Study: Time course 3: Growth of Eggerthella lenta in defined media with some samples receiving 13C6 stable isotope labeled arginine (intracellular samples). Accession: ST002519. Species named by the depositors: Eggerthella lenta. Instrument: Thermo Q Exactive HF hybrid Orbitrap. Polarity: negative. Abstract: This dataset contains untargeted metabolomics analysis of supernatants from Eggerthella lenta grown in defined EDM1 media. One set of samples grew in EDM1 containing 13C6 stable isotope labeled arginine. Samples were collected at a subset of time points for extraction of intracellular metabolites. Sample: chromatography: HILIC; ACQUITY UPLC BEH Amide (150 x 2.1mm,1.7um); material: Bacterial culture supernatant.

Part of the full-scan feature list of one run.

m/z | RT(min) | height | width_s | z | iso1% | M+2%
136.0404 | 4.48 | 8.1e3 | 8 | - | - | -
83.0252 | 4.48 | 8.0e3 | 16 | - | - | -
112.0517 | 4.48 | 7.4e3 | 9 | - | - | -
146.9413 | 4.49 | 1.7e4 | 13 | - | - | -
184.9150 | 4.49 | 1.4e4 | 16 | - | - | -
242.8882 | 4.49 | 9.0e3 | 14 | - | - | -
294.8309 | 4.49 | 9.0e3 | 4 | - | - | -
187.8510 | 4.51 | 1.2e4 | 4 | - | - | -
186.8882 | 4.51 | 1.1e4 | 39 | - | - | -
118.0047 | 4.51 | 8.0e3 | 5 | - | - | -
103.9202 | 4.52 | 5.1e4 | 64 | - | - | -
214.8897 | 4.52 | 1.6e4 | 22 | - | - | -
186.9056 | 4.52 | 1.2e4 | 39 | - | - | -
277.9066 | 4.52 | 7.5e3 | 22 | - | - | -
212.1342 | 4.53 | 1.9e4 | 12 | - | - | -
149.9131 | 4.53 | 1.8e4 | 17 | - | - | -
206.1551 | 4.53 | 1.0e4 | 27 | - | - | -
235.9946 | 4.53 | 7.7e3 | 10 | - | - | -
91.0197 | 4.55 | 5.2e4 | 4 | - | - | -
214.9394 | 4.55 | 3.6e4 | 4 | - | - | -
113.0081 | 4.55 | 2.9e4 | 10 | - | - | -
190.9782 | 4.55 | 2.8e4 | 4 | - | - | -
92.9291 | 4.55 | 2.6e4 | 51 | - | - | -
146.9718 | 4.55 | 2.5e4 | 21 | - | - | -
187.9098 | 4.55 | 2.1e4 | 11 | - | - | -
188.8877 | 4.55 | 1.6e4 | 30 | - | - | -
212.0634 | 4.55 | 1.5e4 | 5 | - | - | -
189.9076 | 4.55 | 1.3e4 | 29 | - | - | -
214.0809 | 4.55 | 1.3e4 | 95 | - | - | -
242.1766 | 4.55 | 1.1e4 | 16 | - | - | -
112.9804 | 4.55 | 1.1e4 | 7 | - | - | -
156.0304 | 4.55 | 9.4e3 | 9 | - | - | -
118.9267 | 4.55 | 8.9e3 | 33 | - | - | -
74.0248 | 4.55 | 7.0e3 | 9 | - | - | -
338.8593 | 4.56 | 4.1e4 | 71 | - | - | -
182.9194 | 4.56 | 2.7e4 | 59 | - | - | -
87.9254 | 4.56 | 2.2e4 | 78 | - | - | -
355.8498 | 4.56 | 2.2e4 | 49 | - | - | -
196.9219 | 4.56 | 1.5e4 | 50 | - | - | -
385.8331 | 4.56 | 1.1e4 | 60 | - | - | -
281.9501 | 4.56 | 1.1e4 | 16 | - | - | -
249.8923 | 4.56 | 1.0e4 | 46 | - | - | -
149.9369 | 4.56 | 9.7e3 | 13 | - | - | -
231.9989 | 4.56 | 9.6e3 | 16 | - | - | -
171.0664 | 4.56 | 9.1e3 | 29 | - | - | -
321.8724 | 4.56 | 8.6e3 | 10 | - | - | -
122.0247 | 4.56 | 7.8e3 | 4 | - | - | -
226.9092 | 4.57 | 8.1e4 | 66 | - | - | -
247.8925 | 4.57 | 3.7e4 | 53 | - | - | -
60.4751 | 4.57 | 2.2e4 | 47 | - | - | -
244.8970 | 4.57 | 2.2e4 | 43 | - | - | -
206.9218 | 4.57 | 2.1e4 | 63 | - | - | -
185.8959 | 4.57 | 1.7e4 | 16 | - | - | -
192.8905 | 4.57 | 1.1e4 | 54 | - | - | -
191.8622 | 4.57 | 9.0e3 | 8 | - | - | -
291.2000 | 4.57 | 8.3e3 | 6 | - | - | -
60.9754 | 4.57 | 8.2e3 | 39 | - | - | -
161.0569 | 4.57 | 7.0e3 | 4 | - | - | -
190.8805 | 4.58 | 3.3e4 | 32 | - | - | -
112.9638 | 4.58 | 2.8e4 | 8 | - | - | -
146.9058 | 4.58 | 2.4e4 | 14 | - | - | -
357.8264 | 4.58 | 2.1e4 | 50 | - | - | -
60.4761 | 4.58 | 1.7e4 | 54 | - | - | -
189.8102 | 4.58 | 1.4e4 | 29 | - | - | -
150.9163 | 4.58 | 1.2e4 | 12 | - | - | -
216.8196 | 4.58 | 1.2e4 | 43 | - | - | -
224.9154 | 4.58 | 9.5e3 | 4 | - | - | -
319.8888 | 4.58 | 8.8e3 | 7 | - | - | -
231.8663 | 4.58 | 8.3e3 | 5 | - | - | -
224.9023 | 4.58 | 7.5e3 | 14 | - | - | -
140.9861 | 4.59 | 5.6e4 | 13 | - | - | -
180.9191 | 4.59 | 4.3e4 | 65 | - | - | -
370.8394 | 4.59 | 2.6e4 | 30 | - | - | -
178.9160 | 4.59 | 1.6e4 | 30 | - | - | -
62.9854 | 4.59 | 1.1e4 | 33 | - | - | -
233.1045 | 4.59 | 9.0e3 | 11 | - | - | -
157.9313 | 4.59 | 8.4e3 | 12 | - | - | -
178.9043 | 4.59 | 7.7e3 | 9 | - | - | -
120.8988 | 4.59 | 7.5e3 | 16 | - | - | -
152.0008 | 4.59 | 7.0e3 | 7 | - | - | -
215.0100 | 4.61 | 1.0e4 | 25 | - | - | -
61.9796 | 4.62 | 4.4e4 | 4 | - | - | -
235.0824 | 4.62 | 3.9e4 | 6 | - | - | -
214.8681 | 4.62 | 2.6e4 | 66 | - | - | -
210.8842 | 4.62 | 1.2e4 | 43 | - | - | -
243.8296 | 4.62 | 9.0e3 | 4 | - | - | -
110.9339 | 4.62 | 8.2e3 | 5 | - | - | -
218.8818 | 4.62 | 8.1e3 | 25 | - | - | -
212.9794 | 4.62 | 7.4e3 | 13 | - | - | -
91.0004 | 4.63 | 2.5e4 | 14 | - | - | -
294.8309 | 4.63 | 7.5e3 | 7 | - | - | -
342.8362 | 4.63 | 7.0e3 | 9 | - | - | -
188.8948 | 4.65 | 3.4e4 | 71 | - | - | -
263.9199 | 4.65 | 2.7e4 | 37 | - | - | -
241.8934 | 4.65 | 2.4e4 | 7 | - | - | -
219.9300 | 4.65 | 2.0e4 | 54 | - | - | -
190.9183 | 4.65 | 2.0e4 | 34 | - | - | -
190.9206 | 4.65 | 1.8e4 | 17 | - | - | -
390.8380 | 4.65 | 1.6e4 | 63 | - | - | -
100.9050 | 4.65 | 1.5e4 | 11 | - | - | -
246.8954 | 4.65 | 1.3e4 | 42 | - | - | -
187.9290 | 4.65 | 1.2e4 | 23 | - | - | -
169.8876 | 4.65 | 1.0e4 | 22 | - | - | -
184.9023 | 4.65 | 9.8e3 | 5 | - | - | -
294.1796 | 4.65 | 8.6e3 | 12 | - | - | -
60.9761 | 4.65 | 8.4e3 | 29 | - | - | -
161.8426 | 4.65 | 8.0e3 | 13 | - | - | -
265.9205 | 4.65 | 7.3e3 | 5 | - | - | -
112.0404 | 4.65 | 7.1e3 | 13 | - | - | -
409.8244 | 4.65 | 7.0e3 | 8 | - | - | -
213.9168 | 4.67 | 3.6e4 | 38 | - | - | -
124.8911 | 4.67 | 2.8e4 | 63 | - | - | -
324.8464 | 4.67 | 2.3e4 | 63 | - | - | -
223.9121 | 4.67 | 1.9e4 | 43 | - | - | -
237.8865 | 4.67 | 1.2e4 | 27 | - | - | -
231.9959 | 4.67 | 7.9e3 | 10 | - | - | -
91.0302 | 4.68 | 1.1e4 | 18 | - | - | -
216.9346 | 4.68 | 1.0e4 | 52 | - | - | -
162.9319 | 4.68 | 7.8e3 | 7 | - | - | -
127.0149 | 4.69 | 1.2e4 | 5 | - | - | -
216.8169 | 4.69 | 1.0e4 | 8 | - | - | -
162.9400 | 4.69 | 9.1e3 | 8 | - | - | -
208.0439 | 4.69 | 8.9e3 | 6 | - | - | -
101.9410 | 4.69 | 8.7e3 | 37 | - | - | -
214.8218 | 4.71 | 3.3e4 | 7 | - | - | -
189.9365 | 4.71 | 8.9e3 | 24 | - | - | -
207.9126 | 4.71 | 8.6e3 | 6 | - | - | -
206.9729 | 4.71 | 8.5e3 | 13 | - | - | -
214.8924 | 4.72 | 2.2e4 | 19 | - | - | -
104.9281 | 4.72 | 2.1e4 | 48 | - | - | -
121.9442 | 4.72 | 7.8e3 | 5 | - | - | -
113.9262 | 4.72 | 7.3e3 | 6 | - | - | -
275.9061 | 4.73 | 4.7e4 | 112 | - | - | -
190.9248 | 4.73 | 4.3e4 | 14 | - | - | -
190.9748 | 4.73 | 2.8e4 | 12 | - | - | -
222.9136 | 4.73 | 2.7e4 | 62 | - | - | -
187.8574 | 4.73 | 2.6e4 | 14 | - | - | -
297.8274 | 4.73 | 2.0e4 | 70 | - | - | -
165.0192 | 4.73 | 1.1e4 | 31 | - | - | -
207.9309 | 4.74 | 4.6e4 | 72 | - | - | -
187.8148 | 4.74 | 2.3e4 | 19 | - | - | -
335.8623 | 4.74 | 2.2e4 | 63 | - | - | -
212.0634 | 4.74 | 1.5e4 | 37 | - | - | -
231.9269 | 4.74 | 1.3e4 | 8 | - | - | -
189.8543 | 4.74 | 1.3e4 | 13 | - | - | -
189.8891 | 4.74 | 1.0e4 | 30 | - | - | -
210.0595 | 4.74 | 9.3e3 | 16 | - | - | -
305.8610 | 4.74 | 8.1e3 | 4 | - | - | -
194.9059 | 4.74 | 7.6e3 | 16 | - | - | -
353.8491 | 4.75 | 4.5e4 | 63 | - | - | -
228.9046 | 4.75 | 3.6e4 | 48 | - | - | -
100.9535 | 4.75 | 1.9e4 | 31 | - | - | -
190.9386 | 4.75 | 1.7e4 | 9 | - | - | -
102.9336 | 4.75 | 1.6e4 | 31 | - | - | -
241.9706 | 4.75 | 1.6e4 | 10 | - | - | -
193.9108 | 4.75 | 1.5e4 | 47 | - | - | -
421.8370 | 4.75 | 1.5e4 | 69 | - | - | -
216.8723 | 4.75 | 1.5e4 | 23 | - | - | -
405.8320 | 4.75 | 1.4e4 | 71 | - | - | -
372.8398 | 4.75 | 1.4e4 | 31 | - | - | -
351.8676 | 4.75 | 1.3e4 | 16 | - | - | -
157.8720 | 4.75 | 1.2e4 | 24 | - | - | -
136.8946 | 4.75 | 1.2e4 | 24 | - | - | -
227.8946 | 4.75 | 1.1e4 | 81 | - | - | -
100.9048 | 4.75 | 1.1e4 | 7 | - | - | -
155.0463 | 4.75 | 1.1e4 | 10 | - | - | -
224.9154 | 4.75 | 1.0e4 | 6 | - | - | -
150.9344 | 4.75 | 9.9e3 | 43 | - | - | -
229.9731 | 4.75 | 9.3e3 | 10 | - | - | -
134.8946 | 4.75 | 8.8e3 | 9 | - | - | -
216.9376 | 4.75 | 7.8e3 | 8 | - | - | -
224.9023 | 4.75 | 7.8e3 | 8 | - | - | -
241.9656 | 4.77 | 1.8e4 | 15 | - | - | -
189.9046 | 4.77 | 1.3e4 | 23 | - | - | -
105.0173 | 4.77 | 1.0e4 | 38 | - | - | -
193.9269 | 4.77 | 9.7e3 | 19 | - | - | -
218.8818 | 4.77 | 8.9e3 | 10 | - | - | -
242.8882 | 4.77 | 8.2e3 | 11 | - | - | -
146.9723 | 4.78 | 2.4e4 | 7 | - | - | -
216.8841 | 4.78 | 1.8e4 | 5 | - | - | -
149.9368 | 4.78 | 8.8e3 | 12 | - | - | -
110.9338 | 4.78 | 7.4e3 | 8 | - | - | -
91.0201 | 4.79 | 5.4e4 | 17 | - | - | -
113.0082 | 4.79 | 2.4e4 | 15 | - | - | -
484.7907 | 4.79 | 1.5e4 | 49 | - | - | -
352.8531 | 4.79 | 1.4e4 | 66 | - | - | -
180.9732 | 4.79 | 1.0e4 | 27 | - | - | -
357.8457 | 4.79 | 6.9e3 | 20 | - | - | -
135.0313 | 4.80 | 2.6e4 | 5 | - | - | -
488.7673 | 4.80 | 1.1e4 | 24 | - | - | -
242.1765 | 4.80 | 9.9e3 | 4 | - | - | -
202.9980 | 4.80 | 7.8e3 | 16 | - | - | -
374.8168 | 4.80 | 7.6e3 | 7 | - | - | -
403.8317 | 4.82 | 3.0e4 | 84 | - | - | -
230.9023 | 4.82 | 7.0e3 | 7 | - | - | -
135.0107 | 4.83 | 6.1e4 | 57 | - | - | -
124.9840 | 4.83 | 3.1e4 | 27 | - | - | -
486.7668 | 4.83 | 2.8e4 | 66 | - | - | -
217.8779 | 4.83 | 2.7e4 | 57 | - | - | -
187.8127 | 4.83 | 2.3e4 | 18 | - | - | -
